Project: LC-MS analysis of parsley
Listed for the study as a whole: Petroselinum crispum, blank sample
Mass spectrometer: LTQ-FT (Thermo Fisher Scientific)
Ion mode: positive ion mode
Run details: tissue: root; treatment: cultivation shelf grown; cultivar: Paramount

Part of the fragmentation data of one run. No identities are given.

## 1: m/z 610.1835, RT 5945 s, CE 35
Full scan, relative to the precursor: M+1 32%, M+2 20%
msms = [(221.0930, 7), (222.1281, 3), (223.0905, 2), (251.0834, 2), (265.1398, 2), (265.9142, 2), (267.0179, 18), (268.0693, 11), (269.1241, 9), (281.0734, 10), (282.1104, 8), (283.1018, 3), (285.0555, 3), (286.9930, 2), (298.9449, 2), (355.1522, 94), (356.1579, 100), (357.0744, 52), (371.0433, 5), (372.0598, 3), (372.9852, 4), (416.2058, 2), (491.2233, 2), (551.3707, 1), (577.9155, 5), (579.0076, 2), (593.5263, 6), (594.4604, 3)]

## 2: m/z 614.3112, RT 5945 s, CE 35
msms = [(220.9845, 7), (223.0531, 5), (267.0377, 9), (268.0032, 6), (269.0710, 13), (271.1468, 6), (283.1881, 9), (284.1270, 6), (327.2863, 8), (355.0860, 21), (356.0969, 50), (357.1341, 100), (358.0765, 61), (359.1340, 33), (373.1569, 6), (374.2683, 6), (375.2339, 7), (415.3264, 13), (479.2700, 9), (525.3021, 8), (567.4446, 16), (568.7631, 6), (581.0397, 6), (583.4088, 14), (585.5735, 6), (595.4385, 26), (596.3472, 17), (597.3846, 54)]

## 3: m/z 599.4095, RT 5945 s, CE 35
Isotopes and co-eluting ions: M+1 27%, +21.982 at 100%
msms = [(235.0261, 9), (263.2397, 10), (307.3348, 10), (311.3470, 9), (314.8495, 9), (333.3724, 9), (341.3892, 9), (371.2147, 18), (377.3312, 14), (391.3062, 10), (429.7722, 17), (431.4149, 11), (469.2415, 8), (525.3942, 9), (531.3489, 9), (539.4726, 21), (541.0252, 8), (541.6854, 9), (549.3878, 10), (553.3298, 15), (555.4292, 12), (563.3696, 22), (567.4112, 18), (570.4962, 8), (571.4902, 9), (580.5496, 72), (581.5165, 100), (582.5018, 9)]

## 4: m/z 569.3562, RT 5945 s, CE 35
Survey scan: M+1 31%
msms = [(263.2460, 2), (297.2117, 1), (325.2940, 1), (345.3019, 2), (352.2490, 2), (360.4172, 2), (369.1977, 5), (377.2675, 4), (379.3519, 5), (381.2925, 2), (385.4177, 2), (390.3254, 2), (391.3173, 2), (393.2693, 2), (401.4315, 4), (405.3848, 6), (407.3235, 2), (409.3228, 2), (439.4883, 2), (440.5209, 2), (509.4243, 3), (519.3438, 7), (520.4042, 2), (523.5410, 2), (524.5233, 1), (537.4081, 100), (550.6349, 9), (551.4669, 12)]

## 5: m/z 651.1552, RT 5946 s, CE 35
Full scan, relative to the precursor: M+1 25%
msms = [(271.1031, 100), (353.3048, 3), (363.2894, 2), (403.3036, 3), (433.1098, 4), (439.3339, 5), (475.4031, 3), (509.5566, 3), (519.2350, 56), (521.2094, 2), (546.5068, 2), (565.0224, 6), (565.7093, 3), (577.5120, 2), (589.6334, 2), (591.2872, 2), (593.4211, 3), (604.4551, 2), (605.4382, 3), (606.4045, 2), (607.4127, 2), (614.5557, 2), (618.4225, 3), (619.5206, 2), (622.6244, 1), (632.6119, 27), (633.6683, 16), (634.5452, 2)]

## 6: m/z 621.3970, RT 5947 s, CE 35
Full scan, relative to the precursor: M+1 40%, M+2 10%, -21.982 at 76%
msms = [(295.3202, 9), (349.2797, 14), (362.2748, 20), (373.1841, 14), (401.4112, 10), (409.3619, 27), (410.3599, 32), (411.3843, 24), (415.4673, 10), (450.8478, 9), (459.3040, 10), (474.4849, 12), (505.5671, 12), (532.7816, 9), (547.5522, 12), (559.6550, 9), (561.4809, 47), (563.4902, 22), (568.1194, 9), (575.5355, 16), (576.6530, 13), (584.5374, 17), (585.7063, 24), (588.6498, 14), (589.3881, 19), (590.2785, 14), (602.5041, 96), (603.5102, 100)]

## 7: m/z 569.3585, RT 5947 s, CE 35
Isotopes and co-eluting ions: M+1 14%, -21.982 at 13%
msms = [(239.0080, 3), (243.0634, 1), (255.1122, 2), (263.2786, 3), (352.1874, 2), (362.3325, 2), (368.8009, 2), (369.4349, 7), (377.4230, 4), (379.2588, 7), (385.3415, 1), (390.3345, 4), (391.3151, 2), (401.3349, 2), (405.4022, 7), (409.2632, 2), (423.3300, 2), (481.4471, 1), (495.4670, 1), (509.5063, 2), (519.4699, 4), (520.4059, 1), (522.4234, 1), (523.4261, 1), (525.4601, 2), (537.4504, 100), (550.5213, 5), (551.4450, 16)]

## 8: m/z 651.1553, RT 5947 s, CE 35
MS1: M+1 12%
msms = [(271.1039, 100), (330.2062, 2), (353.3373, 2), (387.3905, 2), (403.2217, 4), (405.4078, 2), (433.2036, 7), (439.3734, 3), (457.2147, 2), (475.1843, 5), (509.3008, 3), (519.2639, 65), (562.5309, 2), (564.9648, 2), (576.7211, 2), (590.5245, 3), (591.4882, 2), (593.5904, 2), (605.6183, 4), (607.4330, 2), (614.3039, 2), (615.3751, 2), (618.5555, 2), (619.4197, 3), (623.2411, 2), (632.1245, 4), (632.7396, 29), (633.8393, 9)]

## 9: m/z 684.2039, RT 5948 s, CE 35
msms = [(319.2268, 13), (332.3455, 10), (341.0612, 76), (355.3408, 37), (358.6671, 10), (391.0523, 14), (404.1885, 17), (427.3541, 9), (429.1105, 100), (430.9570, 22), (437.4894, 26), (474.7269, 10), (483.3682, 10), (494.1309, 19), (497.4203, 17), (525.3981, 13), (542.6216, 16), (577.5866, 10), (582.0967, 9), (586.2742, 10), (597.5135, 12), (599.3935, 11), (623.4233, 32), (637.5496, 15), (639.5715, 9), (665.5356, 82), (666.5718, 43), (667.2169, 11)]

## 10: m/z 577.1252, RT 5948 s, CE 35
msms = [(221.1305, 50), (267.2228, 10), (281.1813, 40), (299.0162, 9), (309.1706, 13), (355.1617, 51), (361.4003, 10), (391.4130, 9), (401.2178, 16), (413.4852, 13), (415.2409, 26), (419.3001, 11), (447.3843, 10), (459.4499, 15), (488.8062, 20), (489.4488, 17), (516.1922, 15), (517.5251, 30), (519.4783, 18), (523.1703, 9), (530.3040, 17), (531.3290, 21), (532.4106, 10), (540.8063, 32), (545.5130, 10), (558.5086, 100), (559.4743, 94), (560.5870, 16)]

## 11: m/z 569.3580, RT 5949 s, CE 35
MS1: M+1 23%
msms = [(255.2109, 1), (263.3146, 4), (352.3040, 2), (362.0430, 2), (369.2252, 6), (377.3091, 4), (379.3894, 7), (381.3295, 1), (390.3070, 4), (391.3613, 2), (393.3154, 1), (401.3373, 4), (405.3713, 7), (407.3121, 1), (408.2725, 2), (409.2891, 3), (423.3687, 3), (440.4911, 2), (491.3129, 1), (509.5226, 2), (519.5026, 4), (520.4487, 2), (523.2768, 2), (524.4620, 2), (533.2545, 1), (537.4318, 100), (550.4824, 5), (551.4471, 9)]

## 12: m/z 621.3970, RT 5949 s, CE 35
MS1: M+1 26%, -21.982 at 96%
msms = [(277.1677, 8), (327.3406, 7), (362.4230, 12), (373.3632, 14), (374.2200, 8), (393.2245, 7), (409.2042, 11), (410.2892, 24), (411.3956, 10), (417.4398, 12), (419.4989, 7), (425.3542, 7), (426.3537, 12), (461.3606, 7), (489.3071, 7), (506.2466, 8), (557.5539, 7), (559.5762, 7), (560.6987, 8), (561.5353, 20), (562.7308, 7), (563.5721, 11), (576.5399, 7), (584.5142, 8), (585.4045, 10), (588.6651, 11), (602.4236, 100), (603.3548, 68)]
